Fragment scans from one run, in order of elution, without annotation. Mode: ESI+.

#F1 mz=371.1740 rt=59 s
105.0395 105
107.0549 83
121.0718 76
131.0577 78
147.0929 70
151.0492 84
153.0655 67
159.0927 72
173.0717 72
175.0863 72
327.1440 71
341.1601 68
369.1567 93
371.1725 999

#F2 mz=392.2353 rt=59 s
107.0540 336
109.0342 346
145.0748 590
151.0857 357
161.0701 421
163.0522 423
175.0878 369
266.1253 419
314.1741 612
332.2089 999
360.2097 742
390.1906 555
390.2560 626
392.2331 859

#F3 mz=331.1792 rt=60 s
105.0389 841
119.0569 650
121.0720 573
131.0583 865
133.0746 553
135.0537 999
143.0600 595
145.0751 905
147.0553 723
147.0910 550
157.0762 727
159.0922 542
161.0722 648
175.0897 568

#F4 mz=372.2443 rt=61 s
93.0360 630
105.0382 999
107.0541 928
131.0562 608
133.0728 711
145.0735 640
147.0532 736
147.0918 683
149.0712 626
157.0786 590
161.0711 690
173.1107 633
317.1580 750
372.2410 743

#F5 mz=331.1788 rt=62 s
105.0394 999
107.0550 660
119.0565 893
131.0578 799
133.0739 729
143.0588 599
145.0748 812
149.0706 654
157.0754 629
159.0936 793
161.0723 618
171.0937 714
175.0886 720
177.0687 615

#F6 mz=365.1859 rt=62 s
91.0210 519
105.0390 847
107.0550 690
119.0563 782
133.0730 668
135.0536 999
143.0587 505
145.0741 680
147.0543 483
149.0711 793
157.0771 631
161.0717 649
169.0772 554
177.0682 475

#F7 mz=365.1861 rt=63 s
105.0392 802
107.0549 517
119.0568 999
121.0358 591
131.0571 499
133.0737 779
135.0525 758
143.0591 544
145.0750 637
147.0547 594
149.0699 852
161.0722 654
165.0683 523
173.0720 523

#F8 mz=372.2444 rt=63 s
93.0359 732
109.0352 667
119.0577 865
121.0708 685
133.0741 921
143.0556 909
145.0738 723
147.0900 999
151.0500 801
157.0734 848
161.1057 784
215.0388 770
247.9189 723
341.1647 779

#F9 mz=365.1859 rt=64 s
105.0385 999
109.0346 556
119.0565 989
121.0735 624
123.0524 703
131.0577 567
133.0745 685
135.0532 879
143.0588 609
147.0541 683
149.0705 720
157.0764 640
161.0712 909
169.0763 677

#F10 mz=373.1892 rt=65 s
119.0567 63
131.0598 59
133.0734 83
135.0516 60
143.0581 60
147.0565 61
159.0925 85
161.0741 79
189.0675 79
329.1603 156
355.1862 56
357.1946 87
371.1746 291
373.1889 999

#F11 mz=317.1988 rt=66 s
93.0370 477
105.0389 727
107.0550 686
119.0565 999
131.0583 816
133.0738 679
143.0587 591
145.0752 946
147.0905 773
157.0767 666
159.0929 713
161.0711 570
169.0772 497
171.0932 531

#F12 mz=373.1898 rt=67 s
93.0356 93
105.0392 65
145.0750 91
147.0893 69
157.0780 88
159.0553 68
161.0717 95
165.0668 78
197.0730 66
329.1640 92
355.1722 98
357.1965 65
371.1755 311
373.1893 999

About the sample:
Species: Sarcophyton glaucum
MS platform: maXis
Preparation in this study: Dried coral extracted with dichloromethane-methanol (1:1); reverse-phase C18 LC, ESI positive mode on a Bruker maXis QTOF.
Sample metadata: extract: dichloromethane-methanol (1:1); setting: marine, 5-30 m depth; material: soft coral, dried; method: C18 reverse phase, ESI positive, maXis
Data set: Indonesian Marine Soft Coral in Sabang Island 2020
Keywords: Diterpenoid, Cembrane, Sabang Island
Repository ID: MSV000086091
